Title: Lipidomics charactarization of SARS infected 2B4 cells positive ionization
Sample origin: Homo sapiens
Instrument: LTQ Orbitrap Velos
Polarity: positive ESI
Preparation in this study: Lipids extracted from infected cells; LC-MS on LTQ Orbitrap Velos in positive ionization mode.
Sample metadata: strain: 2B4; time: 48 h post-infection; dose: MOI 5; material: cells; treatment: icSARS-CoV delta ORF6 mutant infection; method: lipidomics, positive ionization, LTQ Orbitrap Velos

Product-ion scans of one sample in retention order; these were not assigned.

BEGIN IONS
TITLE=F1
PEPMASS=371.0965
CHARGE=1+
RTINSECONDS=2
91.0566 14
111.0422 4
114.0252 2
129.0534 2
149.0437 5
154.1719 2
172.9485 1
252.8592 2
266.8001 2
266.9957 6
268.9753 7
281.0487 3
285.0070 100
299.0590 5
312.3019 1
327.0475 1
339.0326 2
342.7756 2
355.0661 37
END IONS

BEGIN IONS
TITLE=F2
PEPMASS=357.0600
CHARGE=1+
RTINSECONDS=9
91.0566 18
93.0534 3
107.9660 13
108.0438 3
117.0704 1
138.9392 1
180.9768 2
187.1320 2
191.8780 1
254.2342 2
268.9926 4
270.9729 6
281.1494 2
285.0076 25
286.0076 21
287.0041 100
330.1657 1
341.0348 2
357.0631 84
END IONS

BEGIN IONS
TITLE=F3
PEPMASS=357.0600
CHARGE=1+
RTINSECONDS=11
213.1751 8
221.0829 8
227.1199 11
242.8879 12
245.1311 15
254.0994 10
263.1607 15
265.2458 9
267.1755 66
268.0436 19
268.9898 62
271.8193 10
281.2735 23
283.2737 10
285.2539 19
296.2884 8
297.0942 13
298.9582 20
311.2427 10
313.0869 18
316.0216 18
321.2350 27
329.1386 16
339.1761 100
340.1813 42
341.0257 21
347.9062 10
348.6548 14
END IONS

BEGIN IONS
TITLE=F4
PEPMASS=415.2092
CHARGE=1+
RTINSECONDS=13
91.0306 3
97.0278 1
108.9740 1
117.0321 2
119.0417 100
126.9416 8
132.9839 5
144.9636 2
150.9844 2
216.9617 1
227.0820 1
229.0509 1
247.0257 3
251.1426 1
259.0642 2
277.0414 9
279.0746 4
295.0862 27
301.0599 1
327.0195 2
371.1751 1
397.1304 11
398.1206 2
406.3520 2
END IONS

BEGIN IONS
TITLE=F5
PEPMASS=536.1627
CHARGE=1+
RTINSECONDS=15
91.0567 4
149.0436 55
167.0541 17
221.0825 12
223.0618 7
225.0412 7
239.0928 6
281.0489 67
283.0281 2
299.0593 100
324.9860 1
326.9634 5
341.0150 6
344.9733 36
355.0666 3
359.0256 13
415.0331 13
520.9144 5
END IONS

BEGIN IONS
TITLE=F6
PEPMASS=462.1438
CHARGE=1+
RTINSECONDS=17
267.2412 3
268.1555 2
307.9929 1
321.3499 1
327.3514 2
328.0645 2
345.2955 1
355.2478 4
377.2829 2
385.9453 1
387.1909 1
390.2722 3
398.2203 1
401.1871 1
402.0319 4
415.2458 2
418.0950 6
420.1097 3
426.1060 5
427.1137 6
440.6651 3
443.3651 6
444.1551 24
445.1056 100
446.2038 1
448.2514 1
453.2442 8
456.0612 1
END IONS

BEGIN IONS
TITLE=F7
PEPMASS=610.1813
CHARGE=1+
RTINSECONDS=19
91.0569 3
149.0437 13
167.0544 4
184.0712 1
221.0825 25
225.0410 3
239.0931 14
268.9775 3
281.0488 10
285.0075 35
299.0594 22
339.0345 1
344.9736 5
355.0669 100
359.0266 1
400.9813 8
415.0340 7
418.9914 6
425.3225 1
END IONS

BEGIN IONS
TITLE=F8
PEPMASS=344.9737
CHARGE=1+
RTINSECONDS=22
95.0847 28
120.0459 25
167.9193 14
180.1747 16
226.2141 31
287.7336 16
313.2166 29
315.0038 18
317.0894 100
326.0703 33
327.0699 90
327.2114 63
344.9687 59
END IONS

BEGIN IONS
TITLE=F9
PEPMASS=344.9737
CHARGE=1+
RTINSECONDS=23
185.1498 2
199.0415 3
213.1492 5
217.0819 3
226.2399 3
227.0118 4
231.0738 2
233.0000 4
241.2420 2
244.0487 2
245.1796 3
255.1193 3
283.0945 2
285.0888 5
289.1003 3
298.2136 3
299.1577 5
300.1844 3
301.1048 6
303.8933 3
309.0361 4
315.0964 4
317.2124 5
326.1917 10
327.1187 100
328.0803 13
328.9922 10
336.2010 4
END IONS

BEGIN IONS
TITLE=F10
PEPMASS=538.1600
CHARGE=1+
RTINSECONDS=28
280.9438 7
283.0433 7
339.2484 4
353.2365 5
433.2180 5
476.2338 8
477.2960 4
478.2740 5
492.3922 5
493.3332 7
494.2408 10
495.2742 4
501.2903 5
502.3102 10
503.2352 8
505.1313 21
507.4469 4
510.2274 4
515.5686 6
516.4754 6
519.2973 38
520.2874 83
521.2020 100
526.5872 21
528.1344 7
529.0220 31
529.8731 16
532.1205 8
END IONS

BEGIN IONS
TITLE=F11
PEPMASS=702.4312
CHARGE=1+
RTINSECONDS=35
364.3587 3
517.3205 6
574.0615 4
597.2339 4
604.4045 4
607.1964 3
612.1316 4
615.2963 5
629.5368 4
640.3688 7
641.1961 5
642.3383 8
648.5505 4
649.6614 7
650.5096 4
658.3746 13
666.3213 8
667.3608 18
675.7585 3
680.6828 4
681.8757 6
684.3696 69
685.4482 73
689.6956 5
690.8481 10
691.9129 3
693.8935 100
695.0131 4
END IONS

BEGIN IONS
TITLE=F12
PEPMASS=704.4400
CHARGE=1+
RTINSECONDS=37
184.0120 11
408.1237 4
519.3951 14
606.3919 7
617.3779 5
619.4387 7
626.4954 6
633.3233 4
642.3329 5
644.3918 10
651.3405 5
660.3978 16
661.5696 4
668.3136 10
669.4312 18
673.5381 7
676.2948 4
677.8830 7
682.5118 7
683.7102 6
684.7070 6
686.3844 100
687.4376 42
689.3155 7
690.3500 4
693.3017 23
695.1545 33
696.0089 24
END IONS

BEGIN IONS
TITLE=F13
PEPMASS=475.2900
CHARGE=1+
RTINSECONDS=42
253.1174 3
313.3148 2
339.2474 3
363.2053 10
377.1592 4
393.2633 3
402.6838 3
413.2867 3
415.1944 9
416.1962 31
417.1181 2
419.2237 100
421.3034 3
429.2837 3
431.2759 10
437.7494 2
439.3062 3
445.0359 3
447.2393 4
453.3650 4
457.2242 53
458.1670 17
463.4300 3
464.0554 2
465.4112 2
466.4492 17
469.2659 2
475.2865 26
END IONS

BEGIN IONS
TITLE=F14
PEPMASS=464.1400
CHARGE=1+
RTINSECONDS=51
123.0542 25
151.0645 17
176.9690 17
289.1832 19
297.0308 17
404.9358 100
425.4920 20
445.9965 29
END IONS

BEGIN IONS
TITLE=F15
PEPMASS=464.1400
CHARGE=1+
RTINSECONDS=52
196.9650 5
198.1428 6
366.2501 3
382.2703 3
390.2466 4
392.1085 5
402.3250 4
404.2252 9
404.9981 5
412.6618 4
418.0786 7
419.3508 8
420.2834 11
428.4455 7
429.3157 18
432.7585 8
433.8283 4
436.1106 7
441.8828 3
443.4885 4
445.2864 11
446.2202 100
447.1188 43
447.7422 3
455.2099 21
456.0600 5
458.0865 6
464.1437 44
END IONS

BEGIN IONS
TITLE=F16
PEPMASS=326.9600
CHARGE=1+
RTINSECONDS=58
89.0941 2
109.1312 2
133.0503 7
151.1269 2
161.0158 2
174.9413 10
177.1418 5
195.1348 2
215.1370 2
221.0991 4
227.2092 2
239.1481 2
250.9352 100
253.0974 6
255.1022 2
267.2535 5
271.2034 2
280.3063 2
281.2534 2
285.0494 2
291.2765 4
297.0549 4
298.0722 2
299.1111 2
308.1632 10
309.1697 34
310.1100 6
317.8629 5
END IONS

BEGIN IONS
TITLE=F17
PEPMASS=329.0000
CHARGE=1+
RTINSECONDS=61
121.0225 4
125.0416 3
131.0897 4
135.0545 3
149.0335 3
171.0676 5
172.9495 6
174.9649 9
177.0324 4
185.1005 6
187.1227 3
199.1728 2
201.1722 4
213.1114 3
215.1445 9
219.1272 2
229.1502 11
247.2116 3
250.9804 32
252.9541 66
255.1913 3
269.1901 4
285.0913 3
293.2636 5
301.2664 3
310.2041 6
311.2159 100
312.2218 5
END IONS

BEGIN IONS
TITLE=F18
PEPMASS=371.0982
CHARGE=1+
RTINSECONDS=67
91.0568 19
111.0426 7
129.0535 3
149.0431 7
206.1094 3
233.7564 3
266.9952 5
268.2614 13
268.9762 11
281.0491 4
285.0071 100
299.0596 5
300.0644 4
326.0862 3
355.0657 6
END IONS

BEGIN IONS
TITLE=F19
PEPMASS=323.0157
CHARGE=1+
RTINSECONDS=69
98.9834 1
175.0022 1
187.0137 1
251.0314 3
295.0212 4
304.0214 12
305.0245 6
305.1690 1
323.0154 100
END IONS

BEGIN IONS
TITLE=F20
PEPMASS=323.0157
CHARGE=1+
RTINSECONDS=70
122.0887 3
151.1293 3
175.0381 6
179.0971 4
190.9934 3
207.9693 5
209.0139 3
210.9946 9
225.0313 3
233.0393 5
235.1597 4
249.1999 3
261.2080 3
263.0768 4
267.0757 6
270.2702 3
274.2849 4
277.1530 10
281.2661 4
287.1837 17
288.0137 8
293.1003 5
295.2033 16
300.3753 4
305.1368 100
306.1421 18
313.3100 5
314.3610 4
END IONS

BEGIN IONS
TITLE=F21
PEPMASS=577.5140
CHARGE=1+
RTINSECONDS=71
239.1553 21
247.2514 12
265.1564 38
293.1035 11
321.3230 13
405.2822 9
462.4742 9
479.3063 22
491.5403 8
503.4253 24
517.2446 10
533.2536 35
534.2150 9
541.3578 17
542.3398 14
543.1613 18
547.3016 14
549.2070 9
551.3708 13
555.2425 9
556.0266 10
558.7136 20
559.3641 100
560.1841 92
561.0974 66
565.7985 35
568.4257 25
569.0651 93
END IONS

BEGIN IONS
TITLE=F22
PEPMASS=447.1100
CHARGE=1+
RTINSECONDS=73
141.1535 2
223.1989 1
289.1637 4
293.2368 2
307.1808 2
342.0102 1
343.0390 4
354.2586 1
359.2381 1
380.3531 2
383.1645 1
387.1503 4
401.3563 1
402.2690 1
403.2489 2
410.1530 2
416.2484 7
419.3452 2
428.3567 6
429.2084 30
430.1539 14
431.0550 100
431.9409 3
437.0434 2
437.7129 2
438.7767 3
END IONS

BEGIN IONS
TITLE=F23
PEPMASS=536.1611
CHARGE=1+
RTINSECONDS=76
91.0567 1
149.0436 45
167.0541 14
221.0825 11
223.0617 9
225.0414 3
239.0933 5
281.0489 67
283.0293 1
297.0814 1
299.0594 100
326.9627 3
341.0145 8
344.9733 24
355.0677 1
359.0257 16
415.0329 34
520.9138 9
END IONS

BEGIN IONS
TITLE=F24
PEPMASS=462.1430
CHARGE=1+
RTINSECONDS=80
123.1213 1
267.3365 2
325.2903 1
329.2312 1
345.2237 3
355.3849 2
368.1917 1
389.8783 2
398.8092 2
400.3063 1
402.1898 2
403.0645 2
404.0826 3
417.2234 2
418.2822 3
426.2001 1
427.2320 4
429.2323 2
434.0656 1
440.0327 2
443.3050 3
444.2177 23
445.1405 100
446.2760 2
450.9423 2
452.7209 3
453.3464 4
454.0240 3
END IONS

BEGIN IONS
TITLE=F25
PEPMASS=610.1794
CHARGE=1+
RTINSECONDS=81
91.0566 3
149.0435 12
167.0536 4
184.0712 2
221.0822 27
225.0420 3
239.0927 15
262.3044 1
268.9768 3
281.0487 14
285.0070 38
299.0590 20
344.9729 8
355.0663 100
373.0777 2
375.0519 1
400.9800 10
415.0313 6
418.9909 8
425.3215 4
END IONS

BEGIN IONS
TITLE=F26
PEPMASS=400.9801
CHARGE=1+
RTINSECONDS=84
151.0284 7
183.0878 7
199.0280 5
200.0928 5
201.0787 69
213.1256 5
227.1262 7
249.1144 7
255.1056 12
271.1801 5
282.2563 5
283.2862 8
284.2235 5
299.0634 8
300.1939 27
301.0768 15
305.1555 5
311.2502 18
329.2224 91
355.1127 9
357.1365 14
359.0775 5
365.2585 15
382.2299 18
383.2191 100
384.1497 27
385.9882 20
391.7733 7
END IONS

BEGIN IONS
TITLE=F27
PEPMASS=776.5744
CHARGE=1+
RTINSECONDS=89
183.9696 5
311.9081 4
392.2302 4
443.2479 6
524.2015 7
573.4354 4
577.4805 13
591.5095 100
603.6143 9
605.4937 4
633.2216 4
635.5102 4
645.0877 4
678.4962 10
689.4239 7
699.3806 8
713.4114 6
730.9716 5
732.3858 10
733.4022 8
734.1340 10
740.4510 9
756.2198 6
758.4930 36
759.4778 24
767.0785 7
767.9373 11
769.4442 10
END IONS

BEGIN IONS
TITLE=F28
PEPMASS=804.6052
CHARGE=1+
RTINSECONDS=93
341.2886 3
544.5023 3
587.4841 2
601.4634 5
603.4053 2
605.6247 26
619.5276 100
620.8258 2
706.8670 4
711.1385 3
717.6867 3
744.5402 4
751.5215 3
753.0093 2
760.5099 5
764.5870 2
768.5593 4
774.0134 3
776.3163 2
784.4835 5
786.4476 28
787.3411 12
788.2211 3
791.9471 6
792.6476 4
795.3370 4
796.4319 3
799.5485 3
END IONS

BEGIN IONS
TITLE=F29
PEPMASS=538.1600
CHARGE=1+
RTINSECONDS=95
149.0435 68
150.0427 10
151.0400 15
167.0540 18
221.0832 9
223.0620 12
225.0425 6
281.0490 50
282.0489 22
283.0461 61
299.0590 75
300.0584 31
301.0562 100
343.0125 10
344.9723 11
345.9736 8
346.9713 28
353.2668 16
361.0226 19
415.0328 11
416.0318 8
417.0301 54
460.9449 18
502.0591 6
520.0209 9
520.0880 7
521.9148 30
522.9130 23
END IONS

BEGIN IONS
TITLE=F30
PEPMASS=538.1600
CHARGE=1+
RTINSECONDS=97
281.0341 7
282.0597 4
282.9880 11
339.2907 3
353.2552 5
433.1913 4
477.4133 1
478.1991 1
502.2304 1
503.3094 1
504.2118 2
505.0891 29
519.3880 5
520.2548 27
521.1279 100
522.0639 3
522.9943 2
529.1325 2
529.7825 5
538.1577 8
END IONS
